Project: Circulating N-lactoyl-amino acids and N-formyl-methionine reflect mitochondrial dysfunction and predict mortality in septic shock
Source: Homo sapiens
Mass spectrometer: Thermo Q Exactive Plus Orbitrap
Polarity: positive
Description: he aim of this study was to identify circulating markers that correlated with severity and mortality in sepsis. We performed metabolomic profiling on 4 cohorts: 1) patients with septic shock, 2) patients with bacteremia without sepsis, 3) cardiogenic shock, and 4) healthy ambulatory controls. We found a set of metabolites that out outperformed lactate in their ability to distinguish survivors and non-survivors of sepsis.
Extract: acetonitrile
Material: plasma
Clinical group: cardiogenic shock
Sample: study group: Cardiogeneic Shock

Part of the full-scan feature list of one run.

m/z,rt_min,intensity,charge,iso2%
171.102,3.74,4.9e4,-,-
173.081,3.74,4.8e4,-,-
154.050,3.74,4.8e4,-,-
154.061,3.74,4.5e4,-,-
468.153,3.76,4.5e5,-,-
188.128,3.76,4.2e5,-,-
576.110,3.76,3.8e5,1,-
258.170,3.76,3.8e5,1,-
182.048,3.76,3.2e5,-,-
142.123,3.76,2.4e5,-,-
206.085,3.76,2.3e5,-,-
423.140,3.76,1.6e5,-,-
262.111,3.76,1.5e5,-,-
557.326,3.76,1.4e5,-,-
170.970,3.76,1.3e5,-,-
323.056,3.76,1.1e5,-,-
172.097,3.76,8.6e4,-,-
123.055,3.76,8.4e4,-,-
297.221,3.76,8.3e4,-,-
186.076,3.76,7.5e4,-,-
500.077,3.76,7.2e4,-,-
333.242,3.76,6.3e4,-,-
238.107,3.76,6.0e4,-,-
97.076,3.76,5.8e4,-,-
351.253,3.76,5.4e4,-,-
101.035,3.76,4.4e4,-,-
130.061,3.79,8.4e5,-,-
271.092,3.79,2.4e5,-,-
85.028,3.79,2.3e5,-,-
99.055,3.79,2.1e5,-,-
384.165,3.79,1.8e5,-,-
286.140,3.79,1.0e5,-,-
187.097,3.79,9.4e4,-,-
276.180,3.79,6.4e4,-,-
126.055,3.79,5.6e4,-,-
361.166,3.79,4.7e4,-,-
175.075,3.81,9.8e5,1,-
555.310,3.81,8.8e5,1,-
196.061,3.81,6.8e5,-,-
147.081,3.81,6.4e5,-,-
254.220,3.81,4.2e5,-,-
633.256,3.81,2.6e5,1,-
180.102,3.81,2.5e5,-,-
282.120,3.81,1.8e5,-,-
221.081,3.81,1.8e5,-,-
173.096,3.81,1.8e5,-,-
239.092,3.81,1.5e5,-,-
256.224,3.81,1.5e5,-,-
392.101,3.81,1.4e5,-,-
256.118,3.81,1.2e5,-,-
393.223,3.81,8.5e4,-,-
155.070,3.81,7.2e4,-,-
193.086,3.81,4.6e4,-,-
244.066,3.83,3.8e5,-,-
531.310,3.83,3.4e5,1,-
298.129,3.83,2.7e5,-,-
150.113,3.83,1.8e5,-,-
252.125,3.83,1.2e5,-,-
243.069,3.83,1.1e5,-,-
251.075,3.83,1.0e5,-,-
120.045,3.83,6.4e4,-,-
189.069,3.83,6.1e4,-,-
100.022,3.85,6.8e5,-,-
347.222,3.85,3.0e5,-,-
541.264,3.85,1.5e5,-,-
365.232,3.85,1.3e5,-,-
229.118,3.85,1.1e5,-,-
231.134,3.85,1.1e5,-,-
558.291,3.85,7.9e4,-,-
147.027,3.85,6.3e4,-,-
136.062,3.85,6.1e4,-,-
105.001,3.85,5.8e4,-,-
251.128,3.85,5.1e4,-,-
202.049,3.85,4.6e4,-,-
162.055,3.87,1.0e6,-,-
143.107,3.87,7.3e5,-,-
405.129,3.87,4.0e5,-,-
255.212,3.87,3.5e5,1,-
498.108,3.87,3.4e5,1,63
100.112,3.87,3.4e5,-,-
528.317,3.87,3.4e5,-,-
206.118,3.87,2.9e5,-,-
125.096,3.87,2.5e5,-,-
269.139,3.87,2.3e5,-,-
161.117,3.87,1.8e5,-,-
269.175,3.87,1.6e5,-,-
269.088,3.87,1.6e5,-,-
420.067,3.87,1.3e5,-,-
299.237,3.87,1.2e5,-,-
256.821,3.87,9.1e4,-,-
444.223,3.87,9.0e4,-,-
300.143,3.87,9.0e4,-,-
326.160,3.87,8.9e4,-,-
98.071,3.87,7.8e4,-,-
182.081,3.87,7.6e4,-,-
107.086,3.87,6.8e4,-,-
462.233,3.87,6.4e4,-,-
258.818,3.87,4.9e4,-,-
209.117,3.87,4.8e4,-,-
792.873,3.87,4.8e4,-,-
